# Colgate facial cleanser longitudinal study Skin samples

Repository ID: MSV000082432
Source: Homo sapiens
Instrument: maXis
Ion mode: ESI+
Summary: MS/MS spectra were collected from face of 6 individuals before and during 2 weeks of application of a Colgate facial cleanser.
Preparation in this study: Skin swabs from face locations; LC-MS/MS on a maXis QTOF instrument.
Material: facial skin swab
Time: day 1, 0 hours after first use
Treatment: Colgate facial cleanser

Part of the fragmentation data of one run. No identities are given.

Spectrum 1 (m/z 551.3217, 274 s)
123.080:14 137.060:17 181.084:15 259.208:15 309.172:16 335.182:53 548.294:15 549.325:32 549.384:38 551.321:100

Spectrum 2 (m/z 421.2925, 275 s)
205.101:6 223.130:6 240.233:62 241.233:13 242.187:7 263.124:9 403.292:16 419.248:12 419.272:15 421.292:100

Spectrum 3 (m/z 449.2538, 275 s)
95.047:29 250.147:27 307.145:24 379.226:37 412.234:23 430.229:31 433.263:27 447.242:78 447.277:56 449.249:100

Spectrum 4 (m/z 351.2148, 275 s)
97.098:16 123.041:19 125.097:20 229.168:14 235.175:17 237.074:16 267.155:20 317.198:17 349.198:49 351.212:100

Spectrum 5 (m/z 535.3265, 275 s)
143.107:17 193.123:14 251.119:14 307.196:12 333.201:20 419.235:17 477.272:15 519.328:14 533.313:74 535.321:100

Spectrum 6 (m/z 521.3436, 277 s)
171.082:8 184.072:11 201.128:8 261.219:8 284.177:8 365.199:10 409.093:8 447.267:8 519.327:31 521.342:100

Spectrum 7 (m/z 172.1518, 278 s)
93.074:18 115.097:39 128.109:100 142.126:43 148.024:25 156.138:40 170.156:50

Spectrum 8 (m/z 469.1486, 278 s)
121.042:20 164.096:20 240.228:27 241.240:20 283.196:24 343.303:27 451.319:26 453.210:27 467.280:33 469.149:100

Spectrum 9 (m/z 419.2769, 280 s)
105.074:9 147.118:7 171.111:8 176.111:8 229.147:8 233.111:16 245.136:17 399.229:15 417.266:10 419.274:100

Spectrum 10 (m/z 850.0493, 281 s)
211.140:10 314.269:9 339.944:10 451.943:12 481.232:8 563.982:12 808.001:100 808.998:25 810.028:12 850.049:40

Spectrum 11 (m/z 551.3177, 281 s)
201.050:31 233.117:34 335.184:76 377.194:28 393.230:28 462.968:26 549.264:57 549.298:89 549.369:83 551.317:100

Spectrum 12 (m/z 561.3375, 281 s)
101.063:15 245.136:19 264.201:14 347.152:19 447.276:15 501.265:15 527.325:19 545.343:17 559.322:43 561.343:100

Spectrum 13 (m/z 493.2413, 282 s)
114.102:4 125.097:4 245.140:6 249.108:15 277.179:4 289.159:6 305.134:12 491.260:10 491.301:11 493.239:100

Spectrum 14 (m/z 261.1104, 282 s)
99.046:5 167.109:7 177.124:5 207.068:4 207.134:4 221.150:7 243.146:7 261.109:100

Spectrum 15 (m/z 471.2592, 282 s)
133.104:17 175.109:12 195.112:12 215.143:14 227.128:100 245.139:82 246.140:17 253.150:12 283.151:18 453.257:37

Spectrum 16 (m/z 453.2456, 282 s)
123.041:7 163.118:8 207.080:7 223.097:6 227.132:13 245.139:9 435.246:8 451.231:12 451.269:30 453.249:100

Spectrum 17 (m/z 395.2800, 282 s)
99.043:42 123.040:48 147.120:47 153.089:55 211.096:50 265.189:48 377.277:100 378.268:53 393.223:68 393.257:56

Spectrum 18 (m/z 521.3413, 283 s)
167.100:12 183.114:11 263.172:16 295.200:13 307.155:13 333.171:15 335.181:21 419.246:15 519.328:100 521.337:54

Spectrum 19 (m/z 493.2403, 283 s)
151.119:15 226.150:15 275.160:18 305.127:16 393.218:20 475.305:17 491.204:17 491.261:49 491.295:27 493.239:100

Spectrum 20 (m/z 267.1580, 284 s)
128.081:11 148.119:10 149.103:12 150.145:9 151.112:8 177.162:11 233.224:9 249.152:9 259.087:10 267.154:100

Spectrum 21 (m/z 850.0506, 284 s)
161.068:9 227.919:9 319.937:9 469.969:9 583.979:9 675.981:17 808.006:100 809.000:16 810.008:13 850.056:39

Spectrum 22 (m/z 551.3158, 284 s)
143.103:19 163.110:14 191.108:13 251.128:33 335.187:19 517.197:14 548.357:29 549.323:26 549.371:18 551.319:100

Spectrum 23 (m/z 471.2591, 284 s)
136.116:80 177.058:92 209.121:100 209.154:84 228.134:100 229.153:91 261.069:80 419.242:80 453.258:84 469.243:95

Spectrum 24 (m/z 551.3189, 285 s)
119.084:24 207.098:18 251.120:35 257.226:23 313.182:16 317.184:18 335.184:48 349.204:16 549.300:100 549.376:54

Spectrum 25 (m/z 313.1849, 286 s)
99.041:13 125.098:12 149.055:29 181.090:16 189.113:12 190.123:12 220.170:15 238.145:13 261.188:13 313.183:100

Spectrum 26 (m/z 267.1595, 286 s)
123.117:13 130.093:9 141.055:12 173.119:12 174.130:16 192.109:8 212.041:15 237.079:10 249.146:27 267.156:100

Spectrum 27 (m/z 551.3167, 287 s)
107.087:17 123.042:25 227.131:17 245.146:19 251.127:39 291.158:23 549.294:48 549.331:32 549.369:30 551.319:100

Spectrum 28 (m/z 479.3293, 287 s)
165.130:33 172.086:30 204.087:71 211.097:32 249.147:41 251.124:30 460.322:48 477.249:53 477.285:78 479.336:100

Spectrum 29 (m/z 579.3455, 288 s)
161.099:23 267.156:24 309.172:27 337.100:26 365.152:19 521.325:25 577.297:52 577.332:76 577.358:58 579.348:100

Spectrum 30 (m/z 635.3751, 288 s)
145.100:18 189.132:18 209.150:24 261.134:18 290.269:25 293.179:22 309.204:19 545.350:18 633.360:100 635.383:66

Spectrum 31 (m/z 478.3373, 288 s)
125.096:70 165.093:68 291.159:54 392.094:51 401.165:50 441.320:56 475.246:67 476.264:89 476.317:100 478.332:68

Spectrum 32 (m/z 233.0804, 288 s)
111.986:14 154.990:11 157.104:7 172.170:7 197.147:8 215.142:7 217.127:10 233.078:100

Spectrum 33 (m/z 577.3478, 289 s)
183.137:25 359.217:48 363.213:57 366.150:28 403.237:27 419.243:30 435.244:25 461.253:33 575.275:24 575.322:100

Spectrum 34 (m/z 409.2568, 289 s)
121.070:17 134.107:17 137.099:17 179.103:23 235.131:21 249.146:22 281.147:20 375.254:38 393.268:17 409.252:100

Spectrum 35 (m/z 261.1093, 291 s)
97.102:11 105.068:5 192.079:6 195.105:5 226.248:9 242.247:15 243.165:8 261.106:100

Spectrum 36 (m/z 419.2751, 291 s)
122.115:10 227.133:14 245.138:17 387.150:13 399.233:17 401.265:16 403.252:11 417.203:14 417.260:21 419.270:100

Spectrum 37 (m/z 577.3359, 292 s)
125.100:26 157.088:35 171.097:21 211.129:21 261.108:25 272.259:24 337.103:43 363.216:27 575.324:83 577.342:100

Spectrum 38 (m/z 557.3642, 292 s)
111.043:50 175.097:46 189.107:52 209.161:63 227.126:80 228.134:44 245.142:100 272.253:57 521.350:65 555.302:70

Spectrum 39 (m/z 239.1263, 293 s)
105.032:5 109.069:7 111.045:6 125.138:4 159.120:5 162.134:5 163.078:11 205.206:7 229.110:5 239.128:100

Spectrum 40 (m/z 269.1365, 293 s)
81.069:6 149.125:5 183.100:11 185.154:6 211.204:9 229.216:6 237.229:5 251.180:6 267.160:8 269.140:100

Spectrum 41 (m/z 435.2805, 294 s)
139.053:12 183.103:9 345.060:11 385.099:17 388.084:10 403.100:36 404.104:11 433.150:100 433.251:36 435.286:59

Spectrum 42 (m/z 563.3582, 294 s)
123.046:15 151.112:13 267.160:16 280.260:18 316.283:69 319.187:36 363.218:13 445.258:12 561.342:63 563.359:100

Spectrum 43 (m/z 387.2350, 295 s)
90.060:8 109.109:6 163.154:7 184.073:6 199.146:7 305.177:10 345.210:6 352.284:12 372.192:7 387.235:100

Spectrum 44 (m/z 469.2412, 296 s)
147.116:13 265.092:6 267.119:8 295.224:7 348.082:6 396.286:6 450.299:6 467.258:9 467.288:16 469.240:100

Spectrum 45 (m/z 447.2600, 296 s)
99.046:25 213.118:30 227.130:44 245.141:100 259.155:33 429.264:54 430.252:30 445.208:26 445.254:25 445.291:35

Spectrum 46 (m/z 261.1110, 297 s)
151.114:11 177.058:6 200.139:11 203.140:10 226.189:7 229.179:4 234.147:10 261.108:100

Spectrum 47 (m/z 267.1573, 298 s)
95.081:9 132.096:12 138.030:11 177.129:9 209.123:12 215.146:10 249.154:11 250.076:11 258.113:12 267.158:100

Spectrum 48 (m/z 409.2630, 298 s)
133.105:9 171.137:10 173.099:9 221.122:8 241.141:11 249.148:12 259.204:8 308.158:9 407.281:9 409.259:100

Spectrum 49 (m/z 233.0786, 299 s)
99.044:11 139.107:15 150.934:11 207.055:5 213.244:3 233.078:100

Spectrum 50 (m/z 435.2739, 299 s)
118.085:6 179.000:7 275.082:6 279.168:8 320.200:6 349.164:6 365.064:8 381.098:6 433.255:40 435.274:100

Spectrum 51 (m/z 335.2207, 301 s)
93.071:11 121.111:14 169.094:10 217.136:16 222.143:11 271.095:12 287.089:12 308.190:12 333.204:33 335.218:100

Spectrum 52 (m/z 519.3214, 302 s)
139.072:9 227.136:9 265.190:10 275.185:9 403.248:9 421.247:9 481.272:10 501.333:9 517.315:40 519.329:100

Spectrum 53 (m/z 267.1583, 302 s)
113.139:11 123.082:12 129.059:10 155.143:11 189.151:10 203.140:8 233.084:9 249.139:17 249.188:9 267.156:100

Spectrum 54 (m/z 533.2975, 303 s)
184.143:8 193.116:13 203.073:12 249.145:14 307.154:11 517.305:9 531.294:14 531.330:8 531.371:12 533.303:100

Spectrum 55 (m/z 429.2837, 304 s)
95.049:11 159.120:11 189.127:11 223.130:17 243.125:11 254.246:40 255.246:13 298.269:16 411.279:14 429.285:100

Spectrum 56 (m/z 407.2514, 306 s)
95.088:10 153.093:8 183.100:11 261.204:7 293.213:14 373.282:7 389.252:21 391.252:8 405.223:7 407.254:100

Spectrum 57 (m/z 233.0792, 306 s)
188.089:11 192.066:8 196.138:8 213.241:8 231.131:6 233.079:100

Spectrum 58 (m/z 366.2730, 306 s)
113.062:39 156.075:36 167.066:37 191.045:41 195.159:36 210.115:40 212.129:35 331.192:36 348.245:41 366.268:100

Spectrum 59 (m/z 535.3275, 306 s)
99.046:30 227.135:24 275.195:17 279.159:19 309.243:27 419.246:16 533.216:69 533.308:88 533.378:49 535.321:100

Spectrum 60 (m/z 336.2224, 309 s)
123.077:15 125.097:22 135.116:16 161.122:16 175.153:14 265.166:21 275.166:16 289.142:17 334.205:25 336.222:100
